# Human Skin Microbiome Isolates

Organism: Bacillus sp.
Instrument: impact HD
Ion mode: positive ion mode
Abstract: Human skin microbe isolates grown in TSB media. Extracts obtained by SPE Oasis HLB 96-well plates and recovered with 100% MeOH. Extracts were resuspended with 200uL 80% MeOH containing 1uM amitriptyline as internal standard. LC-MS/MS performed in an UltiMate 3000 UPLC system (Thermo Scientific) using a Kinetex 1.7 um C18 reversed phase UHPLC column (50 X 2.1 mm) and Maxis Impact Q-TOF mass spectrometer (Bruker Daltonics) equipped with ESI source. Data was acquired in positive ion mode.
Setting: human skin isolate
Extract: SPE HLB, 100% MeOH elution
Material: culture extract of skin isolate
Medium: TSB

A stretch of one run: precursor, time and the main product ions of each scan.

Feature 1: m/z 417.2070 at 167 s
70.0318|0.15
116.0439|0.12
120.0544|0.19
127.0611|1.00
128.0643|0.08
155.0591|0.81
156.0622|0.08
217.1165|0.05
274.1418|0.04
302.1384|0.05

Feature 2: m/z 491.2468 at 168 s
70.0319|0.30
120.0545|0.18
136.0517|0.16
183.1298|0.15
201.1053|0.21
211.1265|0.14
233.1124|0.18
245.1136|0.40
263.1253|1.00
264.1285|0.22

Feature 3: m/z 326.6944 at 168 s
70.0317|0.73
86.0658|0.53
120.0546|0.77
129.0774|0.61
130.0254|0.55
147.0534|1.00
169.1121|0.86
185.1450|0.64
244.1139|1.00
281.1017|0.99

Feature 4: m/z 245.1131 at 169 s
70.0320|0.15
98.0310|0.07
103.0257|0.08
120.0544|0.55
153.0431|0.14
154.0511|1.00
155.0540|0.05
172.0913|0.18
217.1161|0.08
245.1125|0.08

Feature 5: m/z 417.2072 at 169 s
70.0319|0.13
116.0441|0.12
120.0546|0.23
127.0612|1.00
128.0644|0.08
155.0591|0.84
156.0617|0.09
217.1174|0.06
263.1244|0.05
302.1388|0.06

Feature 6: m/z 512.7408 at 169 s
116.0440|0.40
129.0771|0.43
167.0606|0.39
196.0418|0.65
217.1167|0.42
226.1388|1.00
379.1906|0.60
389.2115|0.43
464.2814|0.34
492.2778|0.85

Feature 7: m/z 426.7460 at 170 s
70.0320|0.32
155.0592|0.43
169.1125|0.71
183.1294|0.84
197.1098|0.48
211.1266|1.00
217.1167|0.58
244.1503|0.38
310.2012|0.24
337.2144|0.41

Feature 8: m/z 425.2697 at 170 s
70.0318|0.60
120.0545|0.34
155.0592|0.72
169.1124|0.85
183.1293|1.00
197.1093|0.45
211.1263|0.93
217.1164|0.44
244.1507|0.42
337.2133|0.34

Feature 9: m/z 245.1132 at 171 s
70.0318|0.15
98.0309|0.07
103.0258|0.08
120.0541|0.55
153.0433|0.12
154.0512|1.00
155.0542|0.06
172.0909|0.21
217.1163|0.06
245.1129|0.07

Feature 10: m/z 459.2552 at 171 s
70.0319|0.22
98.0310|0.07
126.0295|0.09
169.1124|0.34
195.0938|0.05
197.1097|0.17
263.1254|1.00
264.1288|0.21
360.1831|0.66
361.1864|0.20

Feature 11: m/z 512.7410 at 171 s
116.0435|0.48
129.0766|0.60
136.0510|0.45
155.0597|0.55
167.0607|0.52
196.0424|0.52
217.1161|0.49
226.1384|1.00
247.0964|0.83
492.2785|0.45

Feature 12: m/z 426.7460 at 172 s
70.0317|0.62
120.0544|0.66
155.0591|0.63
169.1124|0.57
183.1296|1.00
211.1265|0.74
217.1166|0.72
244.1511|0.53
263.1258|0.76
337.2142|0.57
